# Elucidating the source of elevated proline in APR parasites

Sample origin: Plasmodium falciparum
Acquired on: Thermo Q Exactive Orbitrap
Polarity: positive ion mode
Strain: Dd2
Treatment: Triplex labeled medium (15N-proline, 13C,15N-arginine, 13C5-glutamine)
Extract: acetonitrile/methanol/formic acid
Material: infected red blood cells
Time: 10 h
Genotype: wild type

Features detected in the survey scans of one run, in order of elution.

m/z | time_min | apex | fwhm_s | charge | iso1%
626.573 | 1.50 | 1.6e5 | 3 | 1 | 41
622.314 | 1.50 | 1.5e5 | 3 | - | -
564.345 | 1.50 | 1.5e5 | 3 | 1 | 46
327.290 | 1.50 | 1.4e5 | 3 | - | -
335.258 | 1.50 | 1.3e5 | 3 | - | -
245.227 | 1.50 | 1.2e5 | 3 | - | -
702.214 | 1.51 | 4.9e5 | 3 | 1 | 61
82.053 | 1.51 | 3.9e5 | 2 | - | -
615.498 | 1.51 | 2.7e5 | 3 | 1 | 47
72.701 | 1.51 | 2.4e5 | 1 | - | -
608.526 | 1.51 | 2.2e5 | 3 | 1 | 49
429.089 | 1.51 | 1.3e5 | 4 | 1 | 38
243.211 | 1.51 | 1.2e5 | 4 | - | -
627.536 | 1.51 | 1.1e5 | 5 | - | -
735.471 | 1.51 | 1.6e5 | 3 | - | -
70.810 | 1.52 | 6.8e5 | 2 | - | -
621.311 | 1.52 | 3.9e5 | 3 | - | -
628.196 | 1.52 | 4.5e5 | 4 | 1 | 59
159.324 | 1.52 | 3.0e5 | 1 | - | -
636.893 | 1.52 | 2.1e5 | 1 | - | -
604.386 | 1.52 | 1.9e5 | 3 | 1 | 43
161.096 | 1.52 | 1.5e5 | 5 | - | -
683.368 | 1.52 | 1.1e5 | 2 | - | -
123.079 | 1.52 | 3.6e5 | 3 | - | -
636.665 | 1.52 | 1.3e5 | 4 | - | -
510.437 | 1.52 | 1.1e5 | 2 | - | -
447.348 | 1.53 | 1.8e5 | 7 | - | -
496.422 | 1.53 | 1.5e5 | 2 | - | -
582.246 | 1.53 | 2.5e5 | 4 | 1 | 29
645.202 | 1.53 | 1.4e5 | 2 | - | -
463.332 | 1.54 | 3.9e5 | 5 | 1 | 30
163.581 | 1.54 | 2.1e5 | 7 | - | -
72.925 | 1.54 | 1.3e5 | 6 | - | -
72.813 | 1.54 | 6.5e5 | 3 | - | -
159.575 | 1.54 | 1.4e5 | 6 | - | -
71.033 | 1.55 | 2.3e5 | 6 | - | -
468.390 | 1.55 | 1.7e5 | 2 | - | -
371.316 | 1.55 | 1.7e5 | 2 | - | -
555.177 | 1.55 | 1.6e5 | 3 | 1 | 53
703.312 | 1.55 | 1.2e5 | 4 | - | -
